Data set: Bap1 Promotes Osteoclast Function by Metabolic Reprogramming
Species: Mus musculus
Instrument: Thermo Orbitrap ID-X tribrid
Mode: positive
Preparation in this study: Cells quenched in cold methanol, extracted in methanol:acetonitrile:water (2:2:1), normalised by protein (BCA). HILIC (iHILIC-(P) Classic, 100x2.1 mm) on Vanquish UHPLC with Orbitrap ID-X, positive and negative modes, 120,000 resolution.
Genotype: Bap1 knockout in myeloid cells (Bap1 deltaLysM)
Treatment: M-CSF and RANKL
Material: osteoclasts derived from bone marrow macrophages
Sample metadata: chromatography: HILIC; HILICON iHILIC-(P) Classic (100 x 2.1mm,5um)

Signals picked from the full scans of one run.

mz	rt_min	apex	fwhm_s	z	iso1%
147.076	6.92	1.0e5	13	-	-
274.092	6.92	8.9e4	11	1	14
90.055	6.92	7.1e4	26	-	-
200.176	6.92	6.0e4	18	-	-
158.154	6.92	5.9e4	28	1	13
148.060	6.92	5.5e4	13	-	-
133.080	6.92	3.7e4	9	-	-
248.088	6.92	3.5e4	11	-	-
172.072	6.92	2.4e4	11	-	-
129.066	6.92	1.2e4	48	-	-
353.114	6.92	1.2e4	9	-	-
142.159	6.92	1.2e4	18	-	-
220.004	6.92	1.1e4	16	-	-
321.129	6.92	8.6e3	7	-	-
169.086	6.92	7.0e3	97	-	-
214.099	6.92	6.9e3	35	-	-
104.072	6.92	4.8e3	13	-	-
253.143	6.92	3.9e3	22	-	-
465.078	6.95	7.8e4	9	-	-
652.080	6.95	5.7e4	9	1	24
173.479	6.95	2.8e4	18	-	-
143.118	6.95	6.4e3	31	-	-
183.102	6.95	5.0e3	24	-	-
176.092	6.98	1.2e5	13	1	8
346.041	6.98	3.8e4	9	-	-
310.070	6.98	1.9e4	9	-	-
141.114	6.98	1.5e4	11	-	-
328.081	6.98	1.5e4	11	-	-
325.056	6.98	1.2e4	9	-	-
335.156	6.98	1.1e4	13	-	-
151.061	6.98	1.1e4	35	-	-
606.098	6.98	1.0e4	7	-	-
126.077	6.98	8.6e3	26	-	-
163.133	6.98	6.8e3	31	-	-
211.133	6.98	6.5e3	17	-	-
110.096	6.98	5.2e3	15	-	-
237.148	6.98	4.8e3	11	-	-
268.048	7.01	1.6e5	13	1	9
116.143	7.01	7.8e4	44	-	-
392.112	7.01	4.4e4	11	-	-
219.098	7.01	2.0e4	11	-	-
190.107	7.01	1.7e4	97	-	-
226.180	7.01	1.4e4	149	-	-
158.081	7.01	1.3e4	16	-	-
208.027	7.01	1.2e4	11	-	-
139.075	7.01	9.1e3	70	-	-
244.191	7.01	8.9e3	19	-	-
140.082	7.01	8.7e3	28	-	-
153.091	7.01	7.8e3	40	-	-
137.071	7.01	7.7e3	31	-	-
193.134	7.01	6.9e3	40	-	-
87.067	7.01	5.5e3	26	-	-
569.056	7.04	1.1e5	9	1	14
136.062	7.04	1.1e5	74	-	-
751.089	7.04	2.1e4	7	-	-
364.065	7.04	2.0e4	9	-	-
400.244	7.04	1.8e4	109	-	-
506.014	7.04	1.7e4	11	-	-
126.066	7.04	1.6e4	103	-	-
465.992	7.04	1.5e4	9	-	-
310.087	7.04	8.3e3	47	-	-
161.056	7.04	8.3e3	28	-	-
420.163	7.04	7.9e3	9	-	-
107.010	7.04	7.0e3	7	-	-
155.107	7.04	6.9e3	26	-	-
188.070	7.04	6.7e3	70	-	-
225.135	7.04	6.2e3	15	-	-
130.123	7.04	5.5e3	15	-	-
113.060	7.04	5.1e3	30	-	-
450.019	7.07	1.5e5	13	1	9
855.066	7.07	7.7e4	7	1	29
194.085	7.07	4.3e4	28	1	13
262.051	7.07	2.3e4	28	-	-
428.054	7.07	2.2e4	7	-	-
450.006	7.07	2.0e4	7	-	-
323.054	7.07	1.7e4	9	-	-
468.017	7.07	1.7e4	9	-	-
591.038	7.07	1.5e4	9	-	-
381.107	7.07	1.4e4	9	-	-
639.125	7.07	1.4e4	9	-	-
428.059	7.07	1.3e4	11	-	-
137.096	7.07	1.2e4	24	-	-
152.057	7.07	1.0e4	9	-	-
272.135	7.07	9.9e3	9	-	-
134.045	7.07	9.7e3	19	-	-
185.092	7.07	9.0e3	141	-	-
212.101	7.07	8.4e3	32	-	-
107.009	7.07	8.0e3	7	-	-
509.043	7.07	7.9e3	9	-	-
116.090	7.07	7.7e3	90	-	-
119.086	7.07	7.6e3	34	-	-
115.050	7.07	5.5e3	26	-	-
748.298	7.10	6.5e4	11	1	33
238.038	7.10	2.0e4	9	-	-
166.086	7.10	1.4e4	173	-	-
111.080	7.10	1.3e4	42	-	-
191.104	7.10	1.1e4	91	-	-
472.000	7.10	1.1e4	11	-	-
139.050	7.10	9.3e3	93	-	-
286.151	7.10	8.5e3	7	-	-
336.202	7.10	8.1e3	88	-	-
171.149	7.10	8.1e3	81	-	-
290.146	7.10	7.9e3	30	-	-
69.045	7.10	5.6e3	60	-	-
322.070	7.13	3.0e4	9	-	-
233.915	7.13	2.7e4	225	-	-
432.220	7.13	2.3e4	9	-	-
191.066	7.13	2.2e4	11	-	-
414.161	7.13	1.4e4	9	-	-
109.028	7.13	1.1e4	9	-	-
552.283	7.13	1.1e4	7	-	-
562.155	7.13	1.0e4	9	-	-
98.060	7.13	1.0e4	43	-	-
444.379	7.13	9.6e3	22	-	-
339.097	7.13	9.5e3	7	-	-
150.091	7.13	8.6e3	95	-	-
257.149	7.13	8.6e3	64	-	-
362.156	7.13	8.1e3	15	-	-
200.128	7.13	5.3e3	84	-	-
139.123	7.13	4.9e3	61	-	-
154.086	7.13	4.9e3	13	-	-
102.091	7.13	4.5e3	9	-	-
159.076	7.13	4.4e3	15	-	-
104.071	7.16	7.6e4	30	-	-
111.067	7.16	1.7e4	90	-	-
129.077	7.16	1.5e4	75	-	-
152.107	7.16	8.8e3	137	-	-
127.050	7.16	7.5e3	62	-	-
241.155	7.16	7.2e3	73	-	-
97.040	7.16	6.5e3	13	-	-
168.077	7.16	6.5e3	116	-	-
162.009	7.16	6.2e3	11	-	-
291.272	7.16	5.5e3	17	-	-
173.128	7.16	4.8e3	19	-	-
218.125	7.20	7.7e4	9	-	-
88.076	7.20	2.7e4	19	-	-
338.076	7.20	1.7e4	9	-	-
451.167	7.20	1.7e4	9	-	-
234.145	7.20	1.3e4	8	-	-
718.373	7.20	1.0e4	8	-	-
149.082	7.20	1.0e4	120	-	-
348.140	7.20	8.3e3	8	-	-
186.112	7.20	8.3e3	141	-	-
142.948	7.20	6.9e3	13	-	-
136.112	7.20	6.8e3	32	-	-
155.082	7.20	6.1e3	17	-	-
313.176	7.20	5.0e3	26	-	-
522.203	7.23	3.7e4	15	1	29
611.090	7.23	1.7e4	8	-	-
527.158	7.23	1.2e4	11	-	-
325.113	7.23	8.6e3	8	-	-
789.410	7.23	6.6e3	8	-	-
220.925	7.23	4.8e3	8	-	-
160.087	7.23	4.5e3	17	-	-
268.103	7.26	2.0e4	21	-	-
469.050	7.26	1.8e4	8	-	-
190.119	7.26	1.1e4	9	-	-
920.346	7.26	7.7e3	8	-	-
405.199	7.26	5.5e3	13	-	-
245.150	7.26	5.2e3	26	-	-
137.065	7.26	4.4e3	13	-	-
243.026	7.29	4.1e4	10	-	-
219.005	7.29	3.8e4	10	-	-
261.037	7.29	2.8e4	10	-	-
506.283	7.29	1.9e4	19	2	55
283.019	7.29	1.9e4	11	-	-
262.140	7.29	1.7e4	15	-	-
273.037	7.29	1.4e4	11	-	-
304.162	7.29	1.2e4	13	-	-
554.078	7.29	1.0e4	11	-	-
135.067	7.29	8.7e3	66	-	-
143.118	7.29	4.2e3	13	-	-
124.087	7.32	9.2e4	42	-	-
296.098	7.32	4.9e4	11	-	-
484.117	7.32	2.9e4	10	-	-
223.075	7.32	2.4e4	10	-	-
455.090	7.32	2.1e4	10	-	-
329.157	7.32	1.4e4	11	-	-
153.102	7.32	5.9e3	58	-	-
84.056	7.32	5.4e3	17	-	-
270.148	7.32	4.5e3	36	-	-
631.150	7.35	6.8e4	9	1	24
532.187	7.35	5.0e4	10	1	22
338.065	7.35	4.9e4	8	-	-
298.097	7.35	2.3e4	41	-	-
303.048	7.35	1.7e4	11	-	-
363.853	7.35	1.3e4	11	-	-
658.356	7.35	1.1e4	8	-	-
653.132	7.35	7.4e3	8	-	-
225.016	7.35	7.3e3	8	-	-
126.091	7.35	5.9e3	23	-	-
346.125	7.35	5.8e3	15	-	-
153.066	7.35	4.4e3	15	-	-
220.118	7.35	4.3e3	11	-	-
197.176	7.39	1.5e5	8	-	-
589.044	7.39	9.9e4	9	1	23
114.066	7.39	9.5e4	65	-	-
567.062	7.39	6.9e4	9	1	14
422.036	7.39	6.0e4	9	-	-
651.096	7.39	4.8e4	9	1	16
230.186	7.39	3.2e4	15	1	15
611.026	7.39	1.8e4	8	-	-
133.063	7.39	1.5e4	34	-	-
142.086	7.39	1.4e4	15	-	-
545.275	7.39	1.3e4	8	-	-
250.093	7.39	1.3e4	11	-	-
195.138	7.39	7.3e3	51	-	-
315.076	7.39	6.7e3	34	-	-
97.028	7.39	4.6e3	9	-	-
130.109	7.42	4.5e4	90	-	-
248.114	7.42	1.5e4	8	-	-
147.984	7.42	9.1e3	85	-	-
115.075	7.42	8.8e3	112	-	-
320.079	7.42	8.3e3	15	-	-
201.160	7.42	7.9e3	17	-	-
156.102	7.42	6.2e3	40	-	-
153.077	7.42	5.8e3	19	-	-
157.097	7.42	5.7e3	36	-	-
141.091	7.42	5.6e3	58	-	-
187.108	7.42	5.5e3	79	-	-
150.066	7.42	3.9e3	25	-	-
930.120	7.45	1.5e4	8	-	-
668.202	7.45	1.4e4	8	-	-
147.113	7.45	1.3e4	64	-	-
334.604	7.45	1.2e4	8	-	-
164.107	7.45	6.1e3	45	-	-
283.175	7.45	6.0e3	13	-	-
403.232	7.45	4.0e3	21	-	-
332.186	7.45	3.8e3	21	-	-
727.123	7.48	1.0e5	8	1	20
291.130	7.48	7.3e4	9	-	-
287.146	7.48	4.4e4	9	-	-
365.062	7.48	3.8e4	8	-	-
84.081	7.48	2.8e4	17	-	-
749.105	7.48	2.7e4	8	-	-
366.097	7.48	2.6e4	9	-	-
442.043	7.48	2.0e4	9	-	-
153.041	7.48	1.3e4	8	-	-
402.021	7.48	1.2e4	9	-	-
247.140	7.48	8.9e3	8	-	-
194.118	7.48	8.8e3	58	-	-
89.071	7.48	7.9e3	64	-	-
540.029	7.48	7.3e3	9	-	-
163.133	7.48	7.1e3	15	-	-
209.154	7.48	6.5e3	55	-	-
344.168	7.48	6.4e3	8	-	-
213.123	7.48	5.3e3	9	-	-
128.107	7.48	4.8e3	15	-	-
269.211	7.48	4.7e3	49	-	-
213.095	7.48	4.6e3	28	-	-
91.016	7.48	4.6e3	8	-	-
216.171	7.51	6.6e4	15	1	15
204.134	7.51	1.9e4	11	-	-
408.029	7.51	1.9e4	11	-	-
464.024	7.51	1.1e4	9	-	-
120.056	7.51	1.1e4	189	-	-
110.096	7.51	8.5e3	19	-	-
415.205	7.51	8.3e3	9	-	-
298.137	7.51	8.3e3	11	-	-
941.125	7.51	7.8e3	8	-	-
144.102	7.51	6.3e3	11	-	-
300.202	7.51	6.2e3	38	-	-
170.165	7.51	4.0e3	9	-	-
234.077	7.54	3.6e4	25	-	-
272.043	7.54	1.6e4	11	-	-
111.080	7.54	8.1e3	29	-	-
165.102	7.54	7.4e3	47	-	-
99.044	7.54	6.7e3	45	-	-
113.060	7.54	5.3e3	30	-	-
257.197	7.54	5.3e3	9	-	-
313.176	7.54	4.7e3	13	-	-
604.384	7.57	1.2e5	9	1	41
645.411	7.57	1.8e4	8	1	52
307.122	7.57	9.7e3	21	-	-
151.061	7.57	7.6e3	66	-	-
146.165	7.57	7.1e3	40	-	-
193.134	7.57	6.2e3	49	-	-
119.060	7.57	5.6e3	23	-	-
163.087	7.57	4.8e3	17	-	-
227.128	7.57	4.6e3	21	-	-
382.243	7.57	4.5e3	17	-	-
104.071	7.61	7.1e4	8	-	-
127.039	7.61	2.1e4	10	-	-
323.156	7.61	2.0e4	8	-	-
442.147	7.61	1.4e4	8	-	-
464.235	7.61	1.3e4	8	-	-
333.086	7.61	9.9e3	70	-	-
538.083	7.61	8.9e3	8	-	-
249.119	7.61	8.8e3	15	-	-
305.001	7.61	7.9e3	8	-	-
182.154	7.61	6.8e3	68	-	-
497.259	7.61	6.0e3	10	-	-
125.090	7.61	5.9e3	29	-	-
138.055	7.61	5.1e3	11	-	-
169.076	7.61	3.8e3	17	-	-
91.029	7.64	6.3e4	8	-	-
283.019	7.64	3.8e4	10	-	-
261.037	7.64	3.3e4	10	-	-
459.085	7.64	3.0e4	10	-	-
225.016	7.64	3.0e4	10	-	-
98.984	7.64	2.7e4	10	-	-
449.077	7.64	2.5e4	10	-	-
243.026	7.64	2.1e4	8	-	-
920.346	7.64	1.6e4	10	-	-
278.063	7.64	1.3e4	10	-	-
243.074	7.64	9.3e3	17	-	-
162.128	7.64	7.5e3	68	-	-
169.097	7.64	7.1e3	113	-	-
114.103	7.64	6.6e3	49	-	-
179.093	7.64	6.3e3	62	-	-
262.238	7.64	6.2e3	53	-	-
168.066	7.64	6.0e3	53	-	-
203.184	7.64	6.0e3	60	-	-
229.199	7.64	4.6e3	15	-	-
208.133	7.64	4.3e3	23	-	-
180.102	7.64	3.9e3	27	-	-
426.991	7.67	8.1e4	11	1	10
448.973	7.67	1.7e4	10	-	-
97.028	7.67	9.5e3	15	-	-
99.092	7.67	8.9e3	129	-	-
391.182	7.67	6.8e3	15	-	-
442.965	7.67	6.8e3	10	-	-
94.065	7.67	5.8e3	10	-	-
87.067	7.67	3.3e3	10	-	-
277.103	7.70	5.6e4	10	-	-
302.054	7.70	5.1e4	13	-	-
87.055	7.70	6.3e3	53	-	-
405.173	7.70	6.0e3	8	-	-
324.036	7.70	5.8e3	10	-	-
84.056	7.70	5.0e3	15	-	-
263.087	7.73	9.7e4	10	1	10
654.186	7.73	8.7e4	10	1	26
327.597	7.73	3.6e4	10	2	20
86.096	7.73	3.2e4	23	-	-
285.069	7.73	1.7e4	8	-	-
295.150	7.73	1.2e4	17	-	-
320.109	7.73	5.6e3	11	-	-
115.050	7.73	4.8e3	11	-	-
177.127	7.73	4.7e3	21	-	-
213.094	7.73	3.3e3	23	-	-
192.050	7.76	1.5e4	8	-	-
102.129	7.76	1.0e4	27	-	-
128.953	7.76	7.5e3	15	-	-
405.199	7.76	7.3e3	21	-	-
386.131	7.76	6.0e3	8	-	-
116.072	7.76	3.7e3	13	-	-
85.040	7.76	3.5e3	15	-	-
205.118	7.80	2.9e4	10	-	-
510.194	7.80	2.1e4	19	2	49
233.124	7.80	1.3e4	8	-	-
892.290	7.80	1.0e4	8	-	-
981.132	7.80	9.4e3	8	-	-
268.049	7.80	9.1e3	13	-	-
347.167	7.80	9.0e3	8	-	-
102.091	7.80	4.8e3	27	-	-
113.034	7.80	3.3e3	11	-	-
249.072	7.83	4.8e4	10	-	-
887.335	7.83	2.8e4	10	-	-
551.954	7.83	1.6e4	8	-	-
238.038	7.83	1.2e4	8	-	-
505.257	7.83	1.0e4	8	-	-
870.308	7.83	9.6e3	28	-	-
551.967	7.83	7.1e3	8	-	-
76.076	7.83	3.4e3	19	-	-
529.973	7.86	1.1e5	10	1	21
340.081	7.86	9.2e4	10	-	-
124.087	7.86	8.4e4	8	-	-
136.062	7.86	6.6e4	94	-	-
529.985	7.86	6.5e4	8	-	-
570.999	7.86	4.0e4	10	1	23
589.010	7.86	1.6e4	10	-	-
627.940	7.86	1.2e4	8	-	-
133.063	7.86	1.2e4	32	-	-
567.970	7.86	1.0e4	8	-	-
415.205	7.86	9.0e3	8	-	-
649.934	7.86	8.3e3	10	-	-
262.888	7.86	7.4e3	8	-	-
546.999	7.86	7.2e3	10	-	-
519.315	7.86	6.3e3	11	-	-
135.092	7.86	5.4e3	23	-	-
109.065	7.86	5.0e3	10	-	-
150.077	7.86	4.5e3	17	-	-
155.082	7.86	4.0e3	43	-	-
290.160	7.86	4.0e3	11	-	-
92.032	7.86	3.6e3	21	-	-
652.170	7.89	5.1e4	10	1	25
142.939	7.89	1.6e4	15	-	-
834.257	7.89	8.7e3	9	1	82
319.161	7.89	7.8e3	10	-	-
100.051	7.89	7.4e3	94	-	-
225.135	7.89	6.9e3	23	-	-
108.081	7.89	5.5e3	45	-	-
126.091	7.89	5.0e3	54	-	-
153.066	7.89	4.8e3	27	-	-
267.159	7.89	4.5e3	11	-	-
99.057	7.89	2.9e3	9	-	-
948.213	7.92	5.1e4	9	2	93
834.591	7.92	3.0e4	13	-	-
947.962	7.92	2.8e4	9	1	88
834.423	7.92	2.2e4	15	3	78
